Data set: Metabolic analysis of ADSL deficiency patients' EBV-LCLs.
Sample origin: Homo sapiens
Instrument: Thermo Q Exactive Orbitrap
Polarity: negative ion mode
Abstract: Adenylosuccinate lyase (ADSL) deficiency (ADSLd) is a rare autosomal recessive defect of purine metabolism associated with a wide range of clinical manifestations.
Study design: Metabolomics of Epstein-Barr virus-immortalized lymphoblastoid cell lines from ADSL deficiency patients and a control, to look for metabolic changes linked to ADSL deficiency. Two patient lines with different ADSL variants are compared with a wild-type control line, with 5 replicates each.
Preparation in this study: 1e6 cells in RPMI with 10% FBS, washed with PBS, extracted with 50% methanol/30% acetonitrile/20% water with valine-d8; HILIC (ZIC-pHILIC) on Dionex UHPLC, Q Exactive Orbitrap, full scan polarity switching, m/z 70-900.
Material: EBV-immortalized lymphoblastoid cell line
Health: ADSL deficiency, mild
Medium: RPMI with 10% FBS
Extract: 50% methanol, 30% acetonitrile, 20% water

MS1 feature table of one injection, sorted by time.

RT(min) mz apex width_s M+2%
10.65 476.116 8.7e4 10 -
10.65 688.111 8.4e4 12 -
10.65 177.034 8.0e4 10 -
10.65 257.067 7.8e4 9 -
10.65 331.072 7.1e4 13 -
10.65 240.088 4.5e4 6 -
10.67 305.045 2.4e5 13 -
10.67 146.056 2.4e5 14 -
10.67 188.963 1.4e5 9 -
10.67 260.089 8.8e4 10 -
10.69 306.129 2.3e5 15 -
10.69 184.061 2.3e5 31 -
10.69 306.021 2.1e5 15 -
10.69 145.998 1.6e5 12 -
10.69 146.096 1.3e5 7 -
10.69 250.093 1.1e5 7 -
10.69 201.041 9.6e4 15 -
10.71 475.112 4.5e5 11 -
10.71 140.072 4.2e5 29 -
10.71 293.099 4.2e5 11 -
10.71 86.025 1.7e5 123 -
10.71 306.048 1.7e5 10 -
10.71 484.117 1.5e5 10 -
10.71 666.130 1.2e5 7 -
10.71 388.001 8.5e4 7 -
10.71 233.067 8.3e4 18 -
10.71 186.026 8.1e4 10 -
10.71 404.054 4.7e4 10 -
10.73 191.020 6.3e5 11 -
10.73 245.971 3.6e5 9 -
10.73 202.003 2.9e5 12 -
10.73 173.045 2.4e5 141 -
10.73 684.085 1.8e5 15 -
10.73 201.982 1.6e5 7 -
10.73 217.072 9.8e4 52 -
10.73 219.051 4.8e4 20 -
10.73 231.051 4.7e4 33 -
10.73 234.979 4.5e4 10 -
10.75 809.157 4.4e5 9 -
10.75 497.094 3.8e5 15 -
10.75 125.900 3.6e5 20 -
10.75 71.014 2.8e5 9 -
10.75 831.138 1.7e5 9 -
10.75 357.135 1.6e5 15 -
10.75 183.971 1.4e5 6 -
10.75 170.046 1.1e5 15 -
10.75 172.025 1.0e5 10 -
10.75 109.030 8.8e4 11 -
10.75 170.090 8.0e4 26 -
10.75 73.570 4.6e4 9 -
10.78 146.061 3.4e5 9 -
10.78 506.099 1.6e5 11 -
10.78 528.081 1.2e5 5 -
10.78 157.014 1.2e5 11 -
10.78 331.046 8.2e4 10 -
10.78 562.036 6.6e4 14 -
10.80 189.040 1.7e5 25 -
10.80 144.067 1.4e5 16 -
10.80 200.986 1.1e5 20 -
10.80 184.002 9.4e4 12 -
10.80 82.030 8.8e4 53 -
10.80 216.088 7.1e4 36 -
10.80 279.233 5.8e4 18 -
10.82 261.073 4.4e5 9 -
10.82 208.020 3.6e5 19 -
10.82 359.045 2.8e5 10 -
10.82 243.062 2.1e5 13 -
10.82 166.023 1.2e5 106 -
10.82 231.087 8.1e4 19 -
10.82 298.047 6.0e4 20 -
10.82 285.099 5.9e4 11 -
10.84 320.011 5.1e5 20 -
10.84 397.989 1.1e5 18 -
10.84 122.033 1.0e5 145 -
10.84 185.046 8.9e4 16 -
10.84 245.067 7.4e4 15 -
10.84 94.977 6.9e4 6 -
10.84 231.024 6.7e4 9 -
10.84 147.066 5.8e4 23 -
10.84 283.155 5.5e4 11 -
10.84 266.005 5.5e4 11 -
10.84 183.066 5.1e4 20 -
10.84 255.088 5.1e4 14 -
10.86 273.992 1.7e5 10 -
10.86 164.083 6.8e4 19 -
10.86 221.067 6.7e4 13 -
10.86 359.169 6.0e4 9 -
10.86 241.996 5.8e4 10 -
10.86 253.218 5.7e4 20 -
10.86 153.056 4.4e4 21 -
10.88 267.072 2.8e5 15 -
10.88 313.985 9.8e4 5 -
10.88 236.031 9.5e4 9 -
10.88 261.029 9.2e4 8 -
10.88 388.014 8.7e4 5 -
10.88 250.037 6.4e4 9 -
10.88 227.129 5.2e4 15 -
10.88 124.007 4.8e4 9 -
10.90 76.970 4.3e5 58 -
10.90 125.900 2.3e5 9 -
